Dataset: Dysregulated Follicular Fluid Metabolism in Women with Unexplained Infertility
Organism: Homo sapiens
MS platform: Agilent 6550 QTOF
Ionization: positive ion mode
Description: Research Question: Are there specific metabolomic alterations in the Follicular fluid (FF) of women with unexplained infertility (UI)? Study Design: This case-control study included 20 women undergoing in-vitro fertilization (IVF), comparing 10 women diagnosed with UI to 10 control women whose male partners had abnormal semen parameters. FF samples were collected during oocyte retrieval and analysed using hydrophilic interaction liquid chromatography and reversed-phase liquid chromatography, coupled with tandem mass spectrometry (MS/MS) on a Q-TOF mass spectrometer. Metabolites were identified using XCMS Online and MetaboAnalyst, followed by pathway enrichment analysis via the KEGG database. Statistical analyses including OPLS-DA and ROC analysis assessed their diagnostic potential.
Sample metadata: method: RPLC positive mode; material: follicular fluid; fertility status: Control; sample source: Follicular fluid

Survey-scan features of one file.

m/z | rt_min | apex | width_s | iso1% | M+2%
141.0315 | 17.69 | 5.9e2 | 9 | - | -
452.8774 | 17.69 | 5.4e2 | 58 | - | -
273.0108 | 17.69 | 5.3e2 | 28 | - | -
145.9649 | 17.69 | 5.2e2 | 82 | - | -
123.1160 | 17.69 | 4.9e2 | 26 | - | -
223.0907 | 17.69 | 4.6e2 | 19 | - | -
189.0692 | 17.69 | 3.2e2 | 24 | - | -
147.0445 | 17.73 | 1.6e3 | 42 | - | -
160.0535 | 17.73 | 1.6e3 | 40 | - | -
200.0007 | 17.73 | 1.2e3 | 59 | - | -
217.0116 | 17.73 | 8.0e2 | 26 | - | -
131.1167 | 17.73 | 8.0e2 | 30 | - | -
122.0258 | 17.73 | 4.3e2 | 31 | - | -
147.9807 | 17.73 | 3.8e2 | 23 | - | -
184.0268 | 17.73 | 3.2e2 | 29 | - | -
315.0121 | 17.78 | 1.9e3 | 67 | - | -
259.0566 | 17.78 | 1.5e3 | 49 | - | -
287.0518 | 17.78 | 9.4e2 | 43 | - | -
205.0827 | 17.78 | 7.5e2 | 41 | - | -
198.0051 | 17.78 | 6.9e2 | 59 | - | -
103.0118 | 17.78 | 4.4e2 | 21 | - | -
237.0356 | 17.78 | 3.6e2 | 22 | - | -
329.0285 | 17.78 | 3.3e2 | 14 | - | -
178.9949 | 17.78 | 3.1e2 | 8 | - | -
276.9773 | 17.79 | 1.0e3 | 45 | - | -
112.0833 | 17.79 | 6.8e2 | 87 | - | -
317.0102 | 17.79 | 5.3e2 | 46 | - | -
191.1044 | 17.79 | 4.8e2 | 19 | - | -
144.9958 | 17.79 | 4.4e2 | 9 | - | -
192.0168 | 17.79 | 4.1e2 | 17 | - | -
128.9823 | 17.79 | 3.9e2 | 34 | - | -
154.9784 | 17.79 | 3.7e2 | 14 | - | -
199.9751 | 17.79 | 3.5e2 | 14 | - | -
189.9703 | 17.83 | 1.1e3 | 101 | - | -
120.0529 | 17.83 | 9.7e2 | 40 | - | -
126.0551 | 17.83 | 8.0e2 | 34 | - | -
146.0597 | 17.83 | 5.2e2 | 21 | - | -
114.0613 | 17.83 | 5.1e2 | 68 | - | -
179.1047 | 17.83 | 4.7e2 | 46 | - | -
143.0824 | 17.83 | 3.3e2 | 18 | - | -
